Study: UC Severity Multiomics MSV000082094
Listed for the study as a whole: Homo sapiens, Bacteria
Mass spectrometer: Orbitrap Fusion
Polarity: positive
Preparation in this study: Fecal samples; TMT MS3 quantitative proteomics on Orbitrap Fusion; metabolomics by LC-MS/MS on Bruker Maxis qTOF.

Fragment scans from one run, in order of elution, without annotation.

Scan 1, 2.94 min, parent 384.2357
Mass: 156.0765, 341.2170, 184.0960, 110.0715, 244.1638, 266.0643, 166.0867, 248.0554, 223.1537, 136.0771, 201.0880, 138.0938, 342.2119, 212.0896, 287.1489, 314.1660, 215.1378, 211.1430, 223.1074, 213.1237, 144.0781, 199.1093, 155.0853, 120.0801, 207.1122, 185.1306, 196.0628, 255.1486
Height: 100, 94, 69, 58, 53, 33, 30, 26, 26, 25, 23, 20, 20, 19, 19, 18, 17, 16, 16, 15, 14, 14, 14, 13, 13, 13, 12, 12

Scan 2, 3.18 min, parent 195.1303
Mass: 132.0802, 147.0911, 110.0605, 148.0996, 166.0874, 133.0788, 146.0845, 106.0644, 145.0762, 108.0801, 120.0826, 148.0759, 135.0925, 136.0408, 134.0954, 161.1040, 160.1103, 149.1092, 176.0919, 193.0910, 135.0430, 179.0906, 96.0827, 175.0897, 107.0715, 108.0468, 126.0893, 131.0667
Height: 100, 86, 83, 47, 44, 37, 31, 22, 22, 20, 19, 18, 18, 18, 17, 17, 17, 16, 16, 16, 16, 15, 15, 15, 14, 14, 13, 13

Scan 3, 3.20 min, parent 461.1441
Mass: 122.0704, 123.0774, 461.1477, 136.0749, 124.0881, 253.1079, 86.0986, 193.0282, 120.0814, 181.0580, 137.0790, 138.0900, 187.1424, 159.0781, 84.0456, 177.1136, 221.1350, 304.0717, 209.0926, 219.1322, 240.1348, 203.0969, 139.0967, 110.0689, 199.1799, 229.1207, 201.0500, 321.1179
Height: 100, 65, 52, 34, 26, 24, 16, 16, 15, 13, 12, 12, 11, 11, 11, 10, 10, 10, 10, 9, 9, 9, 9, 9, 8, 8, 8, 8

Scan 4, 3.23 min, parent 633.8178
Mass: 187.1063, 300.1509, 187.0681, 215.1392, 155.0667, 371.1911, 288.1401, 633.8141, 316.1571, 188.1064, 272.1720, 84.0814, 279.0859, 332.2108, 594.7958, 277.1095, 359.1472, 374.1173, 613.3184, 422.1473, 230.1624, 585.3239, 632.2239, 415.1817, 331.1967, 519.2219, 316.1984, 401.2059
Height: 100, 16, 11, 11, 11, 10, 10, 9, 9, 8, 8, 7, 7, 7, 7, 6, 6, 6, 6, 6, 6, 6, 6, 6, 5, 5, 5, 5

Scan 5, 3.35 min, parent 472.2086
Mass: 317.1117, 299.0999, 318.1166, 255.1009, 180.1009, 136.0745, 319.1199, 230.0717, 143.0460, 182.0802, 157.1100, 95.0600, 124.0728, 212.0955, 187.1353, 123.0464, 281.0934, 130.0635, 315.1407, 176.0688, 183.1488, 110.0688, 300.1004, 202.0771, 260.1008, 141.0657, 166.0867, 200.0850
Height: 100, 84, 25, 18, 15, 14, 11, 11, 10, 10, 10, 10, 9, 9, 9, 9, 8, 8, 8, 8, 8, 8, 8, 7, 7, 7, 7, 7

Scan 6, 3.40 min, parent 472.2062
Mass: 317.1121, 299.1016, 318.1161, 138.0914, 123.0534, 215.1308, 129.1020, 271.0983, 255.1013, 169.0589, 182.0779, 173.1200, 187.0900, 120.0795, 162.0542, 171.0737, 159.0905, 230.1259, 249.1024, 203.1098, 226.1156, 173.0804, 284.1310, 335.1228, 206.0713, 98.0603, 452.1420, 319.1198
Height: 100, 89, 36, 24, 18, 18, 18, 17, 17, 15, 14, 13, 12, 12, 11, 11, 11, 11, 11, 10, 10, 9, 9, 9, 8, 8, 8, 8

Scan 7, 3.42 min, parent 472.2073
Mass: 317.1113, 299.1001, 123.0549, 86.0975, 335.1237, 169.0602, 255.1028, 182.0805, 143.1226, 318.1051, 120.0787, 225.1066, 157.1081, 138.0911, 301.1084, 329.1198, 298.1068, 153.0984, 300.0978, 229.1560, 399.1977, 140.0819, 183.1519, 129.0967, 229.1170, 123.0765, 183.1154, 281.0908
Height: 100, 63, 25, 24, 19, 15, 14, 13, 12, 12, 11, 11, 11, 11, 11, 10, 10, 10, 9, 9, 9, 9, 9, 8, 8, 8, 8, 8

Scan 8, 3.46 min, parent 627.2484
Mass: 627.2399, 122.0682, 139.0975, 447.1633, 461.1844, 187.1043, 237.0599, 625.2703, 180.1005, 136.0779, 123.0438, 123.0792, 173.0870, 314.1126, 201.1196, 462.1957, 215.1406, 301.1618, 494.1353, 129.1033, 228.1386, 244.1346, 212.1048, 417.1612, 247.1180, 263.1230, 243.1925, 132.1000
Height: 100, 47, 26, 26, 25, 16, 16, 16, 14, 12, 12, 11, 10, 9, 9, 9, 9, 9, 9, 8, 8, 8, 8, 8, 8, 7, 7, 7

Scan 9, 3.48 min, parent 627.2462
Mass: 627.2457, 122.0707, 447.1722, 136.0780, 167.0928, 237.0571, 180.1010, 185.0914, 213.0822, 186.0877, 461.1893, 217.1234, 139.0967, 228.1322, 213.1238, 215.1414, 609.2495, 223.1509, 197.1275, 281.1223, 182.0797, 244.1275, 205.0511, 443.1869, 517.2335, 401.2007, 282.1134, 212.1003
Height: 100, 45, 28, 14, 13, 11, 10, 9, 9, 8, 8, 7, 7, 7, 7, 7, 7, 6, 6, 6, 6, 5, 5, 5, 5, 5, 5, 5

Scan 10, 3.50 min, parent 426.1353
Mass: 273.1226, 86.0595, 255.1124, 174.0503, 274.1243, 256.1101, 291.1356, 145.0282, 214.0449, 182.0797, 182.0489, 214.1104, 211.0804, 129.0992, 159.0874, 120.0815, 259.1075, 139.0935, 180.1070, 138.0900, 227.1146, 124.0741, 196.0989, 125.0758, 213.0970, 175.0924, 308.1096, 292.1512
Height: 100, 37, 31, 19, 13, 11, 10, 6, 6, 6, 5, 5, 5, 5, 5, 4, 4, 4, 4, 4, 4, 4, 4, 4, 4, 4, 3, 3

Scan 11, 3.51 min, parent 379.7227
Mass: 187.1413, 84.0833, 86.0959, 132.0991, 180.1006, 120.0798, 129.1014, 241.1313, 166.0846, 181.0580, 370.1728, 221.1271, 164.0699, 286.1523, 242.1331, 301.1569, 112.0832, 156.0742, 216.1446, 378.1730, 227.1178, 227.0960, 273.1203, 203.1190, 245.1826, 215.1435, 313.1404, 235.1378
Height: 100, 38, 31, 28, 22, 17, 17, 17, 17, 16, 16, 16, 15, 15, 13, 13, 12, 12, 12, 11, 11, 11, 11, 11, 11, 10, 10, 10

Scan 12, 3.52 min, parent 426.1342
Mass: 86.0617, 273.1205, 174.0542, 255.1105, 214.0473, 196.0992, 274.1272, 138.0932, 259.1045, 193.0656, 110.0710, 291.1330, 302.0893, 180.0988, 182.0811, 154.0469, 129.1024, 120.0803, 256.1144, 86.0982, 136.0730, 211.0807, 169.1380, 175.0521, 227.1147, 145.0227, 241.0999, 176.0712
Height: 100, 99, 52, 43, 23, 16, 14, 13, 13, 12, 11, 10, 10, 10, 10, 10, 10, 9, 9, 8, 8, 8, 7, 7, 7, 7, 7, 6
